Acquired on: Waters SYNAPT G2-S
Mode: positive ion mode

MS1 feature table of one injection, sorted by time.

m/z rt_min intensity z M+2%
845.700 12.75 1.4e2 - -
354.284 12.77 2.7e2 - -
279.089 12.77 2.1e2 - -
265.252 12.77 2.0e2 - -
478.834 12.77 1.3e2 - -
666.818 12.77 9.6e1 - -
159.066 12.79 3.5e2 - -
138.103 12.79 2.4e2 - -
247.130 12.79 2.0e2 - -
132.045 12.79 1.9e2 - -
307.152 12.79 1.8e2 - -
133.051 12.79 1.4e2 - -
789.628 12.79 1.3e2 - -
248.870 12.80 3.0e2 - -
165.090 12.80 1.7e2 - -
213.110 12.80 1.6e2 - -
352.101 12.80 1.6e2 - -
121.101 12.80 1.4e2 - -
189.115 12.80 1.4e2 - -
200.091 12.85 1.9e2 - -
141.983 12.85 1.8e2 - -
123.091 12.85 1.6e2 - -
149.956 12.99 1.6e2 - -
210.159 12.99 1.4e2 - -
153.089 12.99 1.4e2 - -
115.087 13.02 2.5e2 - -
457.273 13.02 1.9e2 - -
247.118 13.02 1.6e2 - -
137.095 13.02 1.1e2 - -
125.071 13.08 3.1e2 - -
171.100 13.08 3.0e2 - -
420.882 13.09 2.4e2 - -
234.895 13.09 2.4e2 - -
205.107 13.09 2.0e2 - -
132.062 13.12 3.1e2 - -
191.092 13.12 2.8e2 - -
225.044 13.12 2.5e2 - -
245.102 13.12 2.4e2 - -
215.126 13.12 2.4e2 - -
331.209 13.12 2.1e2 - -
105.046 13.12 1.6e2 - -
132.004 13.12 1.2e2 - -
134.067 13.20 3.4e2 - -
112.896 13.20 2.6e2 - -
352.898 13.20 2.5e2 - -
102.128 13.20 2.1e2 - -
682.794 13.20 2.0e2 - -
125.107 13.20 1.5e2 - -
327.079 13.20 1.2e2 - -
233.079 13.20 1.1e2 - -
216.922 13.32 2.5e2 - -
165.114 13.32 2.3e2 - -
235.172 13.32 1.7e2 - -
160.965 13.53 3.1e2 - -
158.003 13.59 2.5e2 - -
201.885 13.59 2.1e2 - -
182.985 13.66 3.7e2 - -
177.967 13.66 2.6e2 - -
191.942 13.66 2.4e2 - -
130.942 13.66 2.1e2 - -
156.968 13.66 1.7e2 - -
136.463 13.72 3.3e2 - -
258.885 13.72 3.3e2 - -
160.963 13.72 3.1e2 - -
201.955 13.72 2.7e2 - -
197.917 13.72 2.7e2 - -
127.458 13.72 1.8e2 - -
217.860 13.72 1.7e2 - -
110.060 13.72 1.6e2 - -
110.961 13.72 1.1e2 - -
193.917 13.77 3.2e2 - -
209.939 13.77 3.2e2 - -
275.887 13.77 2.8e2 - -
307.859 13.77 2.5e2 - -
112.976 13.77 2.1e2 - -
191.981 13.77 1.6e2 - -
154.988 13.77 1.1e2 - -
287.099 13.85 2.9e2 - -
392.818 13.85 2.1e2 - -
118.065 13.85 1.4e2 - -
205.963 13.85 1.3e2 - -
348.885 13.85 8.6e1 - -
213.922 13.90 3.7e2 - -
276.884 13.90 2.3e2 - -
246.861 13.90 2.0e2 - -
392.811 13.90 1.9e2 - -
250.901 13.90 1.6e2 - -
218.866 13.90 1.6e2 - -
286.920 13.90 1.6e2 - -
128.951 13.90 1.5e2 - -
181.070 13.90 9.8e1 - -
213.923 13.97 2.8e2 - -
100.959 13.97 2.6e2 - -
160.950 13.97 2.2e2 - -
279.096 13.97 2.0e2 - -
192.923 13.97 1.7e2 - -
152.069 13.97 1.4e2 - -
176.973 13.97 1.4e2 - -
224.905 13.97 1.4e2 - -
122.961 13.97 1.3e2 - -
234.862 13.97 1.2e2 - -
143.972 14.03 2.8e2 - -
170.983 14.03 2.6e2 - -
215.125 14.03 2.4e2 - -
285.881 14.03 2.4e2 - -
140.094 14.03 2.0e2 - -
170.981 14.08 3.6e2 - -
179.917 14.08 3.1e2 - -
190.988 14.08 2.0e2 - -
389.812 14.08 1.5e2 - -
210.939 14.08 1.1e2 - -
260.885 14.08 9.0e1 - -
194.955 14.09 1.6e2 - -
140.997 14.09 1.5e2 - -
143.968 14.13 2.1e2 - -
250.957 14.13 1.4e2 - -
125.960 14.19 1.3e2 - -
202.047 14.19 9.7e1 - -
116.951 14.23 2.0e2 - -
112.979 14.23 1.7e2 - -
199.182 14.23 1.6e2 - -
157.961 14.23 1.1e2 - -
275.888 14.31 2.3e2 - -
126.078 14.31 1.4e2 - -
193.131 14.31 1.2e2 - -
109.064 14.33 2.2e2 - -
171.100 14.33 1.3e2 - -
136.931 14.35 1.7e2 - -
264.931 14.38 1.4e2 - -
179.919 14.38 1.3e2 - -
141.090 14.38 1.2e2 - -
166.084 14.39 3.0e2 - -
197.900 14.39 1.9e2 - -
247.895 14.39 1.7e2 - -
121.028 14.39 1.5e2 - -
195.086 14.39 1.4e2 - -
236.172 14.47 1.3e2 - -
107.085 14.47 1.2e2 - -
273.888 14.47 1.1e2 - -
109.968 14.47 1.0e2 - -
287.095 14.52 2.1e2 - -
237.147 14.58 1.4e2 - -
157.084 14.58 1.4e2 - -
143.972 14.58 1.4e2 - -
123.043 14.58 1.2e2 - -
143.997 14.60 1.6e2 - -
129.982 14.60 1.0e2 - -
174.127 14.62 2.1e2 - -
325.054 14.62 1.8e2 - -
237.932 14.62 1.8e2 - -
250.900 14.62 1.2e2 - -
165.055 14.62 8.1e1 - -
253.143 14.63 1.3e2 - -
106.991 14.63 1.3e2 - -
187.125 14.65 2.0e2 - -
265.253 14.65 1.5e2 - -
101.965 14.65 1.1e2 - -
166.958 14.71 1.1e2 - -
235.169 14.74 3.2e2 - -
197.913 14.74 1.9e2 - -
199.095 14.79 1.0e2 - -
181.072 14.83 1.2e2 - -
185.115 14.84 8.7e1 - -
